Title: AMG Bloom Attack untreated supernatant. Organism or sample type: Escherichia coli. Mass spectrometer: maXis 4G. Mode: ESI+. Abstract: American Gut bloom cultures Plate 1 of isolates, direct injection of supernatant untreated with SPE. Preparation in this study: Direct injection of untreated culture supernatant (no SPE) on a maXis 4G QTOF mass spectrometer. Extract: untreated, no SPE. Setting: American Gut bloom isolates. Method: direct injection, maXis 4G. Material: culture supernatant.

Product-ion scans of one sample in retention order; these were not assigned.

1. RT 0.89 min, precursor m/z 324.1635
MZ,I %
112.0860,18
141.1021,11
164.0925,32
183.1500,26
200.1517,23
201.0834,9
210.0900,84
213.0880,20
229.1540,29
269.1630,21
272.1363,100
273.1346,11
292.1636,47
301.1613,34

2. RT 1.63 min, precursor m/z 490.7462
MZ,I %
84.0811,3
110.0705,8
116.0706,9
129.1020,6
182.0448,4
229.1554,22
263.0686,5
360.6881,100
361.1894,38
361.6927,9

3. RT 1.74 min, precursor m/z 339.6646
MZ,I %
84.0462,17
130.0491,32
147.0769,38
165.0750,20
190.0612,26
193.0733,38
217.0701,16
227.1042,20
235.0858,100
244.1293,55
294.1219,23
304.1010,46
305.1143,17
322.1147,91

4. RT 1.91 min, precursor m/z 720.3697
MZ,I %
84.0843,5
110.0718,16
129.0998,11
176.1187,5
207.1534,6
226.1215,7
235.1179,6
253.1327,6
355.1592,5
440.2455,6
577.3121,8
605.3028,10
717.3418,10
720.3704,100

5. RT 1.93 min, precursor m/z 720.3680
MZ,I %
84.0819,10
110.0718,28
129.1026,32
156.0725,7
235.1189,13
274.0935,12
337.1506,9
440.2501,11
447.1916,8
468.2408,9
577.3071,9
717.3456,13
718.3531,7
720.3701,100

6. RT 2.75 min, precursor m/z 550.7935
MZ,I %
116.0715,5
136.0760,26
155.0818,18
183.1505,11
213.0875,12
217.1342,13
230.1144,100
231.1156,12
235.1449,18
245.1285,9
263.1400,10
337.2244,12
360.1925,6
365.2207,17

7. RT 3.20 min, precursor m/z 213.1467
MZ,I %
84.9580,7
114.0379,7
125.1022,10
134.0522,10
143.9986,9
155.0847,9
155.1448,6
167.9481,9
180.0645,7
183.1481,9
189.9977,8
210.0732,10
211.0116,9
213.1464,100

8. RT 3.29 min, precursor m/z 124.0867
MZ,I %
122.0223,5
124.0867,100

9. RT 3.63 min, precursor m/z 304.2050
MZ,I %
160.0314,19
162.1103,19
162.9631,11
165.0608,12
191.1038,33
218.0911,14
219.1002,15
220.1716,11
235.9765,12
248.1382,20
248.1490,27
249.2220,11
275.1629,28
304.2065,100

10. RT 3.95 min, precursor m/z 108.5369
MZ,I %
80.0576,16
87.0033,67
96.0102,100
97.0270,19
106.0341,16
107.0273,10

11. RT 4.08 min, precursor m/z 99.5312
MZ,I %
87.0041,16
96.0098,16
97.0300,100

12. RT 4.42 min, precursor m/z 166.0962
MZ,I %
84.9598,81
102.9711,32
103.0450,8
107.0489,12
120.0778,17
124.0873,69
125.0770,8
125.9849,34
131.0502,14
138.9970,10
143.1318,14
143.9997,22
162.0088,12
166.0988,100

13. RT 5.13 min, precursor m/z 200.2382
MZ,I %
81.0334,7
84.0757,6
87.0251,5
88.0781,10
123.0786,7
135.1179,6
146.9616,9
167.9458,5
173.1265,5
176.0588,10
177.9811,5
197.0072,3
200.2398,100

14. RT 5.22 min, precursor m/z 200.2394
MZ,I %
84.9593,5
86.0963,9
125.0716,8
128.1075,7
134.0730,6
137.0426,7
157.0749,6
163.0745,4
177.0384,9
178.9874,11
181.0967,7
200.2389,100

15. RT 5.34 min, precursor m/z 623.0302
MZ,I %
243.9420,26
245.9381,59
246.9226,30
247.9352,26
269.9374,21
331.9514,21
393.9699,18
413.9809,23
455.9886,18
475.9955,23
477.9909,18
540.0018,35
558.0149,20
623.0322,100

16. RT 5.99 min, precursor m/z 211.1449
MZ,I %
86.0938,21
98.0592,10
114.0958,6
132.9397,6
168.0712,7
175.0320,8
179.0773,12
182.0166,9
183.1449,8
183.1656,9
192.0967,7
196.1268,10
209.0855,7
211.1425,100

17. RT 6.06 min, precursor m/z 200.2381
MZ,I %
82.9160,6
87.0426,9
102.9714,6
133.9810,11
196.9767,6
200.2407,100

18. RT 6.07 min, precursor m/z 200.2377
MZ,I %
80.9483,8
101.1159,7
133.9932,5
142.9831,7
154.1585,5
159.0900,5
177.0198,5
177.9717,8
200.2399,100

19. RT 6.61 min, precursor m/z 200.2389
MZ,I %
82.9436,6
84.0376,11
84.0791,6
177.9852,14
200.2397,100

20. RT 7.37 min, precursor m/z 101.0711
MZ,I %
88.0209,4
101.0720,100

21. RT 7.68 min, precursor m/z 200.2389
MZ,I %
82.9413,6
117.1071,8
131.9971,6
137.9665,7
146.0732,9
153.9564,6
155.9615,8
156.0806,7
156.1766,6
177.9596,4
200.2402,100

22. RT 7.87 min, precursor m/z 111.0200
MZ,I %
83.0588,20
83.0735,33
87.0064,35
88.0129,62
96.0112,33
97.0087,100
98.0591,13
106.0143,40
107.0133,48
109.0194,36

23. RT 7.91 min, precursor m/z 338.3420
MZ,I %
80.9425,15
83.0850,17
111.1227,11
139.1072,13
184.8655,11
184.8887,16
219.0731,12
219.2241,10
254.8232,14
268.2594,11
303.3085,19
321.3178,27
336.2119,11
338.3452,100

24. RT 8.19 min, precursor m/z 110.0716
MZ,I %
106.0116,11
110.0719,100

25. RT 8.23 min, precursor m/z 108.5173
MZ,I %
97.0017,100
98.5122,81

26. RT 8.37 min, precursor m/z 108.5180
MZ,I %
108.0589,66
108.0802,100

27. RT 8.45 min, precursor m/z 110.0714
MZ,I %
106.0138,15
110.0718,100

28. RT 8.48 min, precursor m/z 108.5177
MZ,I %
108.0459,32
108.0826,100

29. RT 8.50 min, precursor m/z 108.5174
MZ,I %
106.0157,100

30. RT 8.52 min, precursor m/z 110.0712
MZ,I %
97.0095,32
98.0055,10
106.0174,8
110.0697,100

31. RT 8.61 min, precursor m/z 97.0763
MZ,I %
83.0475,6
97.0766,100

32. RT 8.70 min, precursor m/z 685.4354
MZ,I %
80.9495,3
140.9025,3
184.8885,8
186.1279,4
328.0963,3
335.8878,3
358.9391,3
396.8882,3
398.7441,3
462.6894,3
497.2903,5
547.4752,8
683.3043,3
685.4366,100

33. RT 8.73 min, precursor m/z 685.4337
MZ,I %
85.1074,5
140.9031,5
197.9775,5
223.8826,5
239.8685,5
244.1720,7
260.9421,5
313.1956,6
327.0847,6
383.1431,6
440.2082,5
460.7381,5
492.7147,5
685.4390,100

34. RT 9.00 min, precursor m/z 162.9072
MZ,I %
94.0614,35
107.0604,100
123.0538,27
134.0593,47
135.0917,37
135.9902,76
137.0843,39
162.9112,51

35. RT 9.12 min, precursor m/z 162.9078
MZ,I %
119.0623,42
123.1549,52
124.0361,45
124.0739,100
132.0678,84
133.9752,81
135.0900,84
146.0692,48
146.1001,77
162.9113,68

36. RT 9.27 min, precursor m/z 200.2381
MZ,I %
80.9301,3
82.9442,9
85.1032,6
105.0690,3
143.0752,3
146.0908,2
156.0815,5
160.0820,3
161.0491,3
161.0885,7
186.0738,3
200.2399,100

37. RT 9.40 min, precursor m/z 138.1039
MZ,I %
80.9464,11
93.0694,4
98.0766,6
122.0953,9
138.1047,100

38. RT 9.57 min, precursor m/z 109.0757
MZ,I %
83.0618,7
109.0757,100

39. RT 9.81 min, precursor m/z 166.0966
MZ,I %
82.9439,5
83.0554,11
84.0414,8
103.0607,11
104.9118,4
120.0796,55
121.0842,4
124.0870,87
125.0664,10
125.0840,22
146.9748,5
148.0806,4
150.0968,7
166.0995,100

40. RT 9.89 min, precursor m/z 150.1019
MZ,I %
80.9480,22
90.9769,8
110.0683,17
122.0995,12
131.0423,14
133.0854,7
135.0548,5
150.1045,100

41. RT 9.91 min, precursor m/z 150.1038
MZ,I %
80.0500,12
80.9476,9
82.9468,8
91.0549,17
96.0801,9
108.0887,18
109.0775,26
110.0580,17
132.0799,10
133.0785,20
134.0600,8
136.0996,11
150.1072,100

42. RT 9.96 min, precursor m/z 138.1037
MZ,I %
80.9467,3
95.0977,3
97.0788,3
122.0647,2
123.0788,3
138.1042,100

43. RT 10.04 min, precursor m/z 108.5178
MZ,I %
78.0014,7
79.0166,3
86.0061,6
87.0042,99
88.0034,4
96.0099,100
97.0117,13
98.0188,8
99.0149,3
99.9477,4
100.0176,3
105.0110,5
106.0140,14

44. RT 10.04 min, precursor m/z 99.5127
MZ,I %
78.9950,9
87.0041,31
88.0043,27
89.0036,4
89.9425,3
93.0069,5
96.0106,28
97.0103,100
98.0088,29

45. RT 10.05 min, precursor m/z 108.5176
MZ,I %
78.0008,6
86.0072,9
87.0043,100
95.0098,4
96.0091,89
97.0091,7
98.0118,9
99.9462,4
105.0144,13
106.0145,7

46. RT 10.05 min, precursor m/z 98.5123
MZ,I %
77.9955,7
78.0578,5
78.9973,5
86.0070,10
86.9285,5
86.9778,4
87.0035,99
88.0062,14
88.9551,5
89.9485,4
96.0100,100
97.0102,50

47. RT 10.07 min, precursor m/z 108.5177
MZ,I %
77.9986,7
86.0068,6
87.0040,100
95.0111,7
96.0096,88
105.0149,11

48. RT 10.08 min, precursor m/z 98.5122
MZ,I %
77.9975,6
86.0061,4
87.0040,94
90.9476,4
95.0109,4
96.0095,100
97.0097,7

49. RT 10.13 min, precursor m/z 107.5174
MZ,I %
77.0032,24
84.0136,14
86.0051,100
87.0039,69
88.9308,10
93.0171,23
94.0102,12
95.0087,88
96.0082,47
98.0151,16
98.9507,10
100.9428,12
102.0260,14
104.0170,30

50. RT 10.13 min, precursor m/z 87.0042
MZ,I %
84.0158,87
87.0037,100

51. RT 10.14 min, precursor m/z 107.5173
MZ,I %
76.9937,7
78.0003,6
86.0074,65
87.0040,40
88.9300,8
90.9426,8
91.9993,6
95.0122,100
96.0105,17
104.0177,7
105.0156,7

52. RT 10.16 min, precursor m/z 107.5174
MZ,I %
86.0081,100
87.0045,76
88.9294,14
89.9385,6
93.0159,10
95.0133,63
96.0099,59
98.0113,8
99.9468,7
100.9417,7
104.0153,28

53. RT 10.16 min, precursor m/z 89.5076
MZ,I %
77.9983,6
86.0069,4
87.0041,100
88.0049,3

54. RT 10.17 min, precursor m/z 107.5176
MZ,I %
84.0137,13
86.0077,100
87.0039,25
88.9330,18
90.9031,7
93.0199,19
94.0104,8
95.0121,100
96.0107,59
97.1345,7
97.9529,11
98.0110,8
104.0167,27
105.0155,40

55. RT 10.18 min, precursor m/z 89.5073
MZ,I %
77.9957,5
87.0044,100

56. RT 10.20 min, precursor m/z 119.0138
MZ,I %
85.9441,19
89.9618,33
96.0097,82
100.9322,26
103.9387,22
105.0154,81
106.0158,29
106.0345,100
107.8771,18
108.0519,18
112.9600,21
113.9638,93
116.0361,24
117.0172,30

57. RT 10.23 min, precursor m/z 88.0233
MZ,I %
77.9976,49
79.0005,47
86.0091,100

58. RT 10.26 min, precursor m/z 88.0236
MZ,I %
77.9988,100
86.0066,83

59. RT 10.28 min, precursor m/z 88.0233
MZ,I %
77.9964,76
85.0082,100
86.0063,70

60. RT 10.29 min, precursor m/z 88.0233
MZ,I %
77.9994,30
86.0073,100

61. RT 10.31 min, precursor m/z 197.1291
MZ,I %
83.0500,5
96.0384,8
109.0638,7
126.0936,6
137.0720,8
156.9741,5
165.9961,6
169.1404,6
170.9689,6
172.9766,14
180.1046,5
180.9437,7
182.0861,9
197.1313,100

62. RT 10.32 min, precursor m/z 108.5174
MZ,I %
77.9989,5
86.0048,4
86.0216,4
87.0046,100
95.0101,9
96.0094,84
100.9459,3
102.9620,3
105.0146,18
106.0308,5

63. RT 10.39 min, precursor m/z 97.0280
MZ,I %
77.9989,7
87.0054,100
87.1052,9
90.9493,6
97.0300,8

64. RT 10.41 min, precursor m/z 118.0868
MZ,I %
113.9667,5
118.0865,100

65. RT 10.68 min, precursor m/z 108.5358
MZ,I %
77.9952,3
87.0038,100
87.0962,11
95.0120,9
96.0095,43
97.0293,10
105.0161,7

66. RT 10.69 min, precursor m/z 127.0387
MZ,I %
84.9589,57
99.0190,8
102.9709,5
107.0178,9
109.0234,16
120.9585,6
121.9615,6
127.0410,100

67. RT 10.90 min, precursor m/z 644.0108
MZ,I %
164.8577,7
174.9994,8
219.0223,8
228.9499,7
269.8980,7
285.2997,10
290.9454,8
291.9275,8
301.0951,8
320.9603,7
396.2665,9
434.8855,8
604.6430,8
644.0155,100

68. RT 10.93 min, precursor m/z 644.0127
MZ,I %
97.9911,10
170.0178,11
190.9049,13
217.0982,13
246.9179,11
329.9618,10
348.8555,10
380.0119,10
384.2867,12
414.1167,10
441.0984,9
503.1118,16
524.9440,9
644.0068,100

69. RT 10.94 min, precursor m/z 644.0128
MZ,I %
202.9609,8
219.9014,7
283.8726,6
286.8499,7
378.8078,8
385.2238,7
428.9424,6
458.8647,7
481.9890,6
483.3307,7
510.8690,6
572.6772,6
604.7390,7
644.0113,100

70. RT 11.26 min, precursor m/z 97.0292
MZ,I %
86.0079,13
87.0048,100

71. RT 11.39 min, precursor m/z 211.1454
MZ,I %
86.0954,15
86.1189,8
87.0459,6
114.0935,5
126.0559,4
133.0857,9
154.0732,8
155.1406,5
155.1579,9
183.1525,9
185.1564,6
191.9391,5
208.9706,5
211.1463,100

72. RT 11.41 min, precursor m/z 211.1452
MZ,I %
80.9491,8
98.0599,7
108.0801,8
114.0939,8
132.9588,11
149.0003,6
154.0813,10
155.0686,9
156.1540,7
166.1307,8
170.1916,6
175.0978,14
183.1530,9
211.1459,100

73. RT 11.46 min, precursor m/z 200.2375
MZ,I %
82.9443,7
85.1003,6
100.0669,9
117.9343,4
130.9530,10
138.0946,6
141.0678,10
156.9796,5
160.9741,7
164.9317,5
177.0044,6
179.0396,5
193.0020,5
200.2395,100

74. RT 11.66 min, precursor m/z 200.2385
MZ,I %
80.9532,12
93.0385,7
123.0852,3
132.9443,4
134.9921,6
147.9734,6
153.9808,7
156.0574,6
158.9588,4
173.0143,8
176.9727,7
177.9816,15
200.2397,100

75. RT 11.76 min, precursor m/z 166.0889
MZ,I %
84.0425,3
103.0589,4
120.0818,100
121.0830,4
121.0993,3
124.0859,24
125.0803,14
131.0467,4
148.0948,3

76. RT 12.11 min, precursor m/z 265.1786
MZ,I %
84.0465,15
97.1022,11
101.0660,9
108.0571,13
124.0880,24
148.0847,28
149.0925,9
165.1206,19
166.1045,8
195.0124,11
206.1405,100
207.1264,70
222.1182,9
246.1244,10

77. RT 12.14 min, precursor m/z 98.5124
MZ,I %
83.0532,5
87.0029,69
90.9467,7
95.0123,12
96.0097,100

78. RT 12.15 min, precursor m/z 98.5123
MZ,I %
77.9974,12
86.9507,7
87.0043,100
90.9493,8
96.0102,87

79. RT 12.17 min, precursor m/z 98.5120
MZ,I %
77.9993,4
86.0073,5
87.0041,100
88.0063,5
89.0052,4
96.0089,70
97.0088,9

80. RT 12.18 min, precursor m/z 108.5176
MZ,I %
78.0000,5
86.0054,15
87.0047,93
95.0115,6
96.0091,100
97.0130,4
98.0033,4
98.0183,4
100.9426,6
105.0162,15

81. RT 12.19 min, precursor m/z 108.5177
MZ,I %
77.9988,3
86.0081,8
87.0051,100
89.9424,3
95.0105,7
95.9878,5
96.0099,71
98.0143,8
105.0156,7

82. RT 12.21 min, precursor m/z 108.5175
MZ,I %
77.9987,8
82.9976,3
86.0048,3
87.0043,66
90.9447,4
94.9957,4
96.0091,100
97.0113,4
99.0138,6
105.0157,8

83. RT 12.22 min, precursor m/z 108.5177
MZ,I %
77.9977,5
82.9973,7
86.0090,9
87.0042,100
87.9915,5
91.8672,4
94.0143,3
95.0140,9
95.9849,3
96.0094,90
99.0109,4
105.0156,10
106.0352,10
107.0116,3

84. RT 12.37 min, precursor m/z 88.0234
MZ,I %
87.0051,100

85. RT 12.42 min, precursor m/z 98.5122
MZ,I %
87.0051,100
90.9479,8
96.0094,82

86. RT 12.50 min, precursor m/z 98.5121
MZ,I %
86.0084,9
87.0054,100
88.0212,10
88.9538,8
90.9483,10
96.0085,29
96.0462,4

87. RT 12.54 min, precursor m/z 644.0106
MZ,I %
245.9385,12
256.1256,16
292.8527,14
330.9103,14
342.8038,16
367.0689,15
390.8726,13
428.4403,17
470.1812,16
474.7606,15
495.3560,13
509.3983,13
558.0374,16
644.0103,100

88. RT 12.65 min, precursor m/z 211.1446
MZ,I %
86.0944,10
131.0029,8
138.1245,7
149.0172,5
161.9994,6
169.9814,6
170.9613,7
172.9524,7
173.9746,11
178.9931,9
180.1118,16
195.9554,6
207.0193,9
211.1462,100

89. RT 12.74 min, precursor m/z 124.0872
MZ,I %
78.0341,5
84.9589,4
90.9828,7
99.9514,5
106.0333,7
106.0728,18
124.0853,100

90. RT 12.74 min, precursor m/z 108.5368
MZ,I %
78.0006,21
82.0661,7
82.9952,9
86.0088,11
87.0053,100
95.0081,9
96.0111,30
97.0125,12
98.0174,9
99.9486,9
105.0153,12

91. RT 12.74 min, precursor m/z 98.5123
MZ,I %
87.0058,100
90.9442,12
95.0095,9
96.0087,71

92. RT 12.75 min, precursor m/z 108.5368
MZ,I %
87.0035,64
95.0102,17
96.0091,100
97.0094,21
99.9492,7
102.9720,4
105.0115,11

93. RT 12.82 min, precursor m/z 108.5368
MZ,I %
87.0044,100
96.0093,41
98.0103,12
100.9451,7
104.0158,7
105.0107,5
105.0317,9
